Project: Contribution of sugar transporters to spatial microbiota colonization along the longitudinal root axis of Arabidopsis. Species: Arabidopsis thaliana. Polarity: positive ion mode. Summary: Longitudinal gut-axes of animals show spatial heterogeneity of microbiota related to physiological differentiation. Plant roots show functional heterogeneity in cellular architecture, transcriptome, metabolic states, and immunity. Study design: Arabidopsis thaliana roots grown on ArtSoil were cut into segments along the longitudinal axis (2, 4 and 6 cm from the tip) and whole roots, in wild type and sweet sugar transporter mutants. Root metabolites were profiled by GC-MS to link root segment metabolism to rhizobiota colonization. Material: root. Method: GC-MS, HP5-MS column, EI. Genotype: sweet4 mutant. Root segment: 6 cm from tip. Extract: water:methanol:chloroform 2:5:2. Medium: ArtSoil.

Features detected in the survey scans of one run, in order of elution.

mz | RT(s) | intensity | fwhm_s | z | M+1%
157.0 | 508 | 1.9e3 | 2 | - | -
228.0 | 509 | 9.9e3 | 1 | 1 | 21
98.1 | 509 | 3.2e3 | 2 | - | -
125.0 | 509 | 2.8e3 | 2 | - | -
299.0 | 509 | 2.5e3 | 26 | - | -
211.1 | 510 | 3.0e3 | 2 | 1 | 15
171.1 | 510 | 4.0e3 | 2 | 1 | 20
115.0 | 510 | 2.5e3 | 2 | - | -
186.1 | 511 | 3.7e3 | 1 | 1 | 22
116.0 | 514 | 4.6e3 | 2 | - | -
204.0 | 514 | 2.2e3 | 2 | - | -
114.1 | 514 | 1.0e4 | 2 | - | -
172.1 | 514 | 9.8e3 | 2 | - | -
117.0 | 514 | 8.3e3 | 2 | - | -
188.1 | 514 | 7.2e3 | 2 | - | -
132.0 | 514 | 4.7e3 | 2 | - | -
115.0 | 514 | 4.2e3 | 2 | - | -
158.1 | 514 | 4.1e3 | 2 | - | -
119.0 | 514 | 3.4e3 | 1 | - | -
144.0 | 514 | 3.0e3 | 2 | - | -
128.0 | 515 | 2.7e3 | 2 | - | -
189.0 | 515 | 2.7e3 | 2 | - | -
89.0 | 515 | 2.5e3 | 2 | - | -
259.0 | 515 | 4.7e3 | 1 | 1 | 23
180.0 | 515 | 2.7e3 | 2 | - | -
112.1 | 518 | 3.2e3 | 3 | - | -
98.0 | 518 | 2.6e3 | 3 | - | -
70.1 | 518 | 1.0e4 | 3 | - | -
99.1 | 518 | 9.0e3 | 2 | - | -
113.1 | 518 | 9.0e3 | 3 | - | -
126.0 | 518 | 8.3e3 | 3 | - | -
155.1 | 518 | 6.0e3 | 2 | - | -
156.1 | 518 | 4.7e3 | 2 | - | -
83.1 | 518 | 3.7e3 | 3 | - | -
82.0 | 518 | 2.1e3 | 3 | - | -
68.0 | 518 | 1.9e3 | 2 | - | -
84.1 | 519 | 7.9e3 | 2 | - | -
173.1 | 519 | 6.5e3 | 1 | - | -
128.1 | 519 | 4.7e3 | 1 | - | -
97.0 | 519 | 2.4e3 | 3 | - | -
